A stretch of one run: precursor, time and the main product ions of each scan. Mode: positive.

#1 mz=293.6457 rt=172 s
{"peaks": [[133.0823, 97], [145.0184, 113], [161.0653, 210], [163.0275, 151], [174.0740, 183], [183.0782, 154], [189.0450, 163], [196.0875, 313], [205.0892, 111], [207.0550, 507], [218.0954, 198], [227.1038, 136], [233.0692, 388], [240.1106, 90], [249.1153, 323], [251.0807, 652], [271.1312, 1000], [277.0944, 305]]}

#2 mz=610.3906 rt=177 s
{"peaks": [[87.0434, 21], [89.0594, 280], [90.0620, 14], [131.0704, 20], [133.0858, 254], [134.0895, 16], [175.0966, 11], [177.1125, 91], [221.1370, 33], [265.1641, 13], [309.1894, 17], [353.2163, 19], [397.2439, 12], [591.3582, 490], [592.3613, 139], [593.3646, 33], [608.3853, 1000], [610.3896, 75]]}

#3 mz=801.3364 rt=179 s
{"peaks": [[85.0258, 58], [155.0660, 52], [173.0797, 56], [307.0854, 48], [313.1342, 47], [344.1501, 55], [357.1768, 54], [382.1287, 51], [387.1582, 49], [392.0345, 45], [407.1473, 72], [417.1716, 114], [418.1741, 72], [460.2048, 47], [490.1817, 66], [564.2091, 70], [783.3286, 130], [801.3345, 1000]]}

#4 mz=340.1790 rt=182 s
{"peaks": [[89.0606, 27], [129.0303, 9], [134.0908, 8], [144.0775, 16], [163.0237, 9], [164.0735, 10], [177.1118, 13], [188.1016, 20], [195.0484, 9], [241.1210, 8], [273.1322, 9], [319.1750, 9], [323.3662, 7], [329.6927, 20], [337.6759, 8], [338.1747, 34], [338.6743, 8], [340.1791, 1000]]}

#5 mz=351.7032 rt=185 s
{"peaks": [[89.0595, 1000], [90.0599, 38], [107.0719, 54], [133.0857, 376], [134.0893, 38], [144.0777, 675], [153.0909, 33], [166.0905, 611], [175.0981, 63], [177.1151, 274], [178.1160, 43], [188.1032, 274], [210.1178, 233], [221.1407, 102], [232.1285, 72], [254.1439, 35], [265.1636, 52], [309.1946, 46]]}

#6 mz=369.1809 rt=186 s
{"peaks": [[85.0294, 30], [87.0430, 48], [89.0612, 55], [103.0353, 33], [121.0512, 27], [147.0398, 23], [160.0410, 27], [177.1133, 24], [182.0818, 29], [188.1027, 26], [204.0737, 28], [233.0631, 27], [235.0907, 31], [266.1470, 29], [274.9322, 52], [284.1831, 29], [367.1703, 89], [369.1833, 1000]]}

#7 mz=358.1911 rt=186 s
{"peaks": [[89.0595, 1000], [103.0374, 254], [133.0868, 729], [144.0771, 145], [151.0660, 198], [166.0910, 281], [173.0765, 111], [177.1138, 469], [188.1035, 604], [207.0506, 119], [210.1161, 139], [217.1024, 117], [218.1031, 158], [254.1434, 145], [262.1255, 188], [340.2154, 156], [351.2008, 484], [351.7058, 162]]}

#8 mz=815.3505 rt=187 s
{"peaks": [[155.0699, 48], [204.0914, 35], [205.1071, 66], [271.1039, 37], [274.1086, 36], [331.1154, 38], [331.1452, 35], [433.1125, 37], [519.2607, 54], [544.6780, 41], [607.2626, 60], [621.2809, 77], [622.0262, 35], [723.3157, 36], [778.8610, 41], [813.3084, 46], [813.3496, 49], [815.3523, 1000]]}

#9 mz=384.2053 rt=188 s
{"peaks": [[87.0421, 7], [89.0588, 71], [90.0602, 7], [133.0852, 37], [144.0791, 18], [166.0910, 54], [177.1119, 18], [188.1006, 33], [210.1187, 17], [232.1297, 10], [252.0872, 7], [254.1396, 13], [262.1230, 12], [373.2128, 23], [373.7116, 8], [381.6917, 41], [382.1943, 7], [384.2056, 1000]]}

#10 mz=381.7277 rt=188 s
{"peaks": [[89.0599, 1000], [102.0682, 85], [124.0804, 61], [133.0856, 717], [134.0864, 61], [144.0765, 395], [166.0909, 706], [177.1128, 505], [188.1038, 530], [210.1172, 331], [232.1297, 210], [251.0838, 122], [254.1442, 118], [283.1772, 65], [359.1790, 67], [362.2238, 69], [373.2145, 477], [373.7157, 106]]}

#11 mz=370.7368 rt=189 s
{"peaks": [[80.0553, 68], [89.0592, 1000], [102.0676, 135], [107.0689, 82], [111.0725, 78], [124.0811, 125], [133.0857, 896], [144.0764, 184], [146.0932, 87], [155.1006, 383], [166.0900, 227], [177.1119, 489], [178.1157, 65], [188.1020, 68], [199.1247, 257], [210.1165, 63], [221.1374, 214], [362.2211, 73]]}

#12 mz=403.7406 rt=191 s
{"peaks": [[89.0596, 1000], [133.0858, 716], [134.0870, 103], [144.0787, 361], [166.0911, 364], [177.1156, 358], [188.1039, 494], [189.0456, 127], [207.0550, 185], [210.1171, 343], [232.1287, 224], [251.0799, 125], [254.1428, 164], [381.1958, 105], [384.2405, 154], [384.7365, 174], [395.2305, 463], [395.7284, 112]]}

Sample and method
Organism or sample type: Homo sapiens
MS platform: maXis
Study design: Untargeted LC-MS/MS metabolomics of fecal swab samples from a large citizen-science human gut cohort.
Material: feces
Extract: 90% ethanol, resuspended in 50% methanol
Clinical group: unhealthy (not otherwise specified)
Title: AmericanGut3K dataset
